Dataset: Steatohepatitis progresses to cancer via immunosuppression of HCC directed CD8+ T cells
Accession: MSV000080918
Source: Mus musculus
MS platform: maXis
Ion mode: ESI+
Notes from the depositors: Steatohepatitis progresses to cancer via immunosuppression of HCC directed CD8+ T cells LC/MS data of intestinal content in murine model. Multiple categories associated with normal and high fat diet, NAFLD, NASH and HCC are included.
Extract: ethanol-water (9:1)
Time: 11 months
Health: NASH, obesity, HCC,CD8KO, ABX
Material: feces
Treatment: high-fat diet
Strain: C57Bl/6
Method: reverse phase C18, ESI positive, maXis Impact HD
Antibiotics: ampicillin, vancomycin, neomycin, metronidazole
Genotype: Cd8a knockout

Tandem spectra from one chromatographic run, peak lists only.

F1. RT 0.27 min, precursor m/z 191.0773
vs [> 50 %]	191.0774
w [≤ 5 %]	85.0814; 87.0518; 122.9229; 125.9873; 130.0833; 133.0601; 145.0613; 162.0084; 173.0629; 174.0147; 175.0049; 177.8797; 177.9784; 180.0214; 180.1562

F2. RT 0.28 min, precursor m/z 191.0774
vs [> 50 %]	191.0771
s [20–50 %]	122.9237
w [≤ 5 %]	102.0932; 124.9227; 130.0812; 134.0141; 135.0504; 148.9981; 164.0232; 173.0314; 174.0150; 174.9779; 174.9989; 189.0739

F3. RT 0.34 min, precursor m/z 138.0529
vs [> 50 %]	138.0528
m [5–20 %]	121.0386
w [≤ 5 %]	93.0449; 97.1211; 102.0919; 104.0517; 113.0292; 119.0373; 130.0842; 136.0091

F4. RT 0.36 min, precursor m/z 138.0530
vs [> 50 %]	138.0529
m [5–20 %]	93.0447; 121.0401
w [≤ 5 %]	84.0795; 102.0935; 130.0505

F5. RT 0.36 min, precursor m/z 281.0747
vs [> 50 %]	281.0756
m [5–20 %]	133.0984; 150.0599
w [≤ 5 %]	116.0682; 117.0728; 130.0503; 136.0422; 147.1124; 148.0642; 152.0352; 176.0624; 183.9758; 201.0227; 214.0099; 234.0733; 263.0670; 264.0663; 269.1112

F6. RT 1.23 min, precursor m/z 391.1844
vs [> 50 %]	86.0954; 120.0817; 166.0856; 201.1263; 389.2370
s [20–50 %]	116.0723; 147.0758; 163.0702; 203.1050; 215.1404; 226.1187; 227.1036; 243.1328; 391.1834
m [5–20 %]	130.0491; 209.0890; 258.1040; 371.2284

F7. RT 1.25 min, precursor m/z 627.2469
vs [> 50 %]	204.0849; 274.0951
s [20–50 %]	121.0307; 138.0506; 147.1104; 166.0506; 166.0898; 180.0643; 243.1040; 292.1049; 293.1040; 316.1895; 325.1177; 347.1103; 624.2564
m [5–20 %]	123.0491; 197.0412; 622.2046

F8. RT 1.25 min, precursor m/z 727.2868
vs [> 50 %]	274.0923; 292.1045
s [20–50 %]	121.0281; 166.0882; 186.0755; 204.0857; 500.7131; 506.2403; 724.3475
m [5–20 %]	167.0326; 197.0459; 201.1262; 318.1250; 325.1167; 334.1570; 348.1037; 454.1553; 709.3326

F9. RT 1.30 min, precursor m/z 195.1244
vs [> 50 %]	86.0965; 186.1203; 195.1255
s [20–50 %]	84.0442; 84.0838; 129.1034; 130.0870; 147.1145; 173.9848
m [5–20 %]	100.0786; 112.0777; 120.0796; 133.1043; 171.0636; 175.1394; 185.1702; 187.1147; 192.0690

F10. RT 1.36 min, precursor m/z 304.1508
vs [> 50 %]	86.0957; 102.0551; 116.0714; 118.0882; 132.0999; 157.0975; 159.0782; 171.1117; 173.1266; 187.0750; 189.0848; 201.1243; 215.1395; 285.1566; 286.1376; 302.1721; 304.1494
s [20–50 %]	157.1322

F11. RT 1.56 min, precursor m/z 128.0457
vs [> 50 %]	128.0471
m [5–20 %]	82.0530
w [≤ 5 %]	84.0778; 98.0492; 105.0717; 110.0256; 126.1289

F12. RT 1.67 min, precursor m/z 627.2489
vs [> 50 %]	274.0918
s [20–50 %]	186.0757; 204.0874; 292.1040
m [5–20 %]	121.0273; 126.0546; 138.0561; 167.0331; 179.0298; 189.0891; 197.0446; 214.0728; 215.0546; 275.0989; 293.1058; 306.1653; 495.1872; 509.2509

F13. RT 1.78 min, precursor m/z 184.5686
vs [> 50 %]	160.0431
s [20–50 %]	87.0263; 106.0645; 132.0800; 175.0873
m [5–20 %]	91.0527; 99.0452; 114.0368; 115.0212; 118.0662; 130.0639; 136.0569; 147.0924; 153.0522; 159.0599; 162.0406; 164.0708; 176.0555

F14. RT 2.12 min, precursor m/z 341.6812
vs [> 50 %]	86.0967; 341.6820
s [20–50 %]	110.0719; 116.0723
m [5–20 %]	120.0828; 136.0751; 147.1144; 171.1142; 200.1421; 201.1270; 228.1327; 229.1540; 246.1425; 252.1084; 253.0975; 306.1188; 319.1726; 324.1302

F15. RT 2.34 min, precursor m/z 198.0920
vs [> 50 %]	106.0658; 115.0215; 175.0882; 177.1029
s [20–50 %]	87.0277; 120.0820; 132.0828; 157.0775; 176.0840; 181.1001; 192.1131; 198.0947
m [5–20 %]	86.0941; 89.0431; 126.0390; 133.0303; 147.1145; 164.0522

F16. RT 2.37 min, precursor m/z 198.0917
vs [> 50 %]	87.0269; 106.0640; 115.0222; 175.0890
s [20–50 %]	86.0950; 132.0785; 157.0746; 177.1023; 181.0998; 192.1098; 198.0910
m [5–20 %]	107.0671; 109.0694; 133.0329; 147.0933; 158.0757; 158.9689; 176.9730

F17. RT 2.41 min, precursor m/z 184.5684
vs [> 50 %]	153.0516; 160.0434
s [20–50 %]	132.0828; 133.0345; 136.0600; 147.0915; 173.0708; 175.0868; 176.0553
m [5–20 %]	88.0304; 103.0554; 106.0639; 110.0727; 111.0757; 114.0383; 118.0440; 137.0662; 170.1187

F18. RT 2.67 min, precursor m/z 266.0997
vs [> 50 %]	136.0745; 160.0429
s [20–50 %]	84.0443; 86.0984; 87.0245; 106.0644; 115.0216; 116.0692; 120.0792; 175.1187; 209.0907; 243.0999
m [5–20 %]	114.0377; 132.0779; 156.0735; 162.0399; 233.1651; 249.1052

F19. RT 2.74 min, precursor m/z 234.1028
vs [> 50 %]	87.0262; 106.0632; 115.0211; 120.0800; 160.0422; 234.1042
s [20–50 %]	84.0785; 89.0423; 110.0689; 119.0316; 129.1020; 147.1129; 174.0915; 175.0851; 183.0771; 205.1342; 209.0876; 217.1048

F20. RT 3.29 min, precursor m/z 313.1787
vs [> 50 %]	313.1794
s [20–50 %]	252.1483
m [5–20 %]	110.0714; 116.0701; 145.0986; 147.1129; 157.1000; 159.0897; 160.0420; 168.1374; 196.1323; 209.1356; 211.1125; 217.1202; 220.1251; 235.1236; 267.1753; 297.1845

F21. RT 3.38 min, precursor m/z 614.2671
vs [> 50 %]	462.2684
s [20–50 %]	463.2674; 480.2800; 498.2879
m [5–20 %]	126.0225; 136.0755; 148.0045; 159.0914; 208.0646; 337.2483; 484.2469; 499.2956; 502.2647; 520.2743; 533.3267; 536.2436; 611.3345; 612.3411

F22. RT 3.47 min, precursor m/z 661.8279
vs [> 50 %]	462.2676; 661.8238
s [20–50 %]	126.0240; 213.1233; 315.1358; 337.2562; 397.2464; 464.2710; 480.2836; 498.2863; 659.3599
m [5–20 %]	86.0982; 159.0910; 186.0891; 319.2434; 338.2598; 658.3080; 659.8666

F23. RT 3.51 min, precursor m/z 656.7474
vs [> 50 %]	462.2655; 480.2784; 498.2889
s [20–50 %]	337.2527; 463.2705
m [5–20 %]	126.0236; 159.1165; 174.0587; 185.1308; 191.0844; 227.1429; 319.2399; 324.1412; 338.2563; 464.2671; 481.2928; 499.2901; 541.2479

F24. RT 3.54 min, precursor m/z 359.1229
vs [> 50 %]	160.0429
s [20–50 %]	106.0650; 324.1362; 333.0889
m [5–20 %]	86.0967; 114.0365; 115.0217; 161.0462; 162.0388; 174.0590; 175.0881; 191.0846; 199.1812; 201.0657; 227.1755; 307.1094; 337.1268
w [≤ 5 %]	116.0708

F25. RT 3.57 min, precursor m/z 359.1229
vs [> 50 %]	160.0427
s [20–50 %]	106.0650; 324.1371
m [5–20 %]	87.0259; 114.0370; 115.0209; 161.0460; 162.0397; 174.0584; 191.0854; 201.0662; 227.1750; 307.1096; 325.1390; 333.0898; 337.1274
w [≤ 5 %]	86.0964; 128.0529

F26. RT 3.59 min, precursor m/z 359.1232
vs [> 50 %]	160.0429
s [20–50 %]	106.0652; 324.1366; 333.0901
m [5–20 %]	87.0264; 114.0376; 115.0210; 128.0537; 161.0459; 174.0587; 191.0860; 201.0668; 227.1743; 259.0722; 307.1100; 337.1284
w [≤ 5 %]	162.0391; 175.0865

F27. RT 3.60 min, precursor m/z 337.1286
vs [> 50 %]	160.0431
s [20–50 %]	86.0972; 324.1367; 333.0926; 337.1284
m [5–20 %]	87.0264; 106.0649; 110.0712; 114.0392; 115.0235; 120.0819; 147.0924; 174.0586; 201.0682; 259.0770; 307.1142; 315.1222; 335.1913

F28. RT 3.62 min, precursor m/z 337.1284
vs [> 50 %]	160.0430
s [20–50 %]	106.0663; 324.1387
m [5–20 %]	87.0257; 114.0376; 120.0813; 151.0829; 161.0469; 174.0605; 175.0846; 201.0666; 213.1226; 229.1553; 259.0741; 307.1129; 325.1394; 333.0902; 337.1313

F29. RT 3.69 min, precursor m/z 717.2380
vs [> 50 %]	324.1369; 673.2478
s [20–50 %]	174.0577; 333.0855; 480.2867; 514.2102; 524.1933; 674.2491
m [5–20 %]	160.0431; 191.0849; 259.0764; 307.1116; 337.2526; 381.1567; 462.2657; 463.2733; 481.2816; 498.2873

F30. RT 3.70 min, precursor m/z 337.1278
vs [> 50 %]	160.0429
s [20–50 %]	324.1365; 337.1281
m [5–20 %]	87.0254; 106.0658; 114.0374; 115.0210; 128.0522; 161.0476; 174.0593; 175.0888; 191.0851; 201.0670; 254.0901; 307.1115; 333.0912
w [≤ 5 %]	326.1341; 329.1111
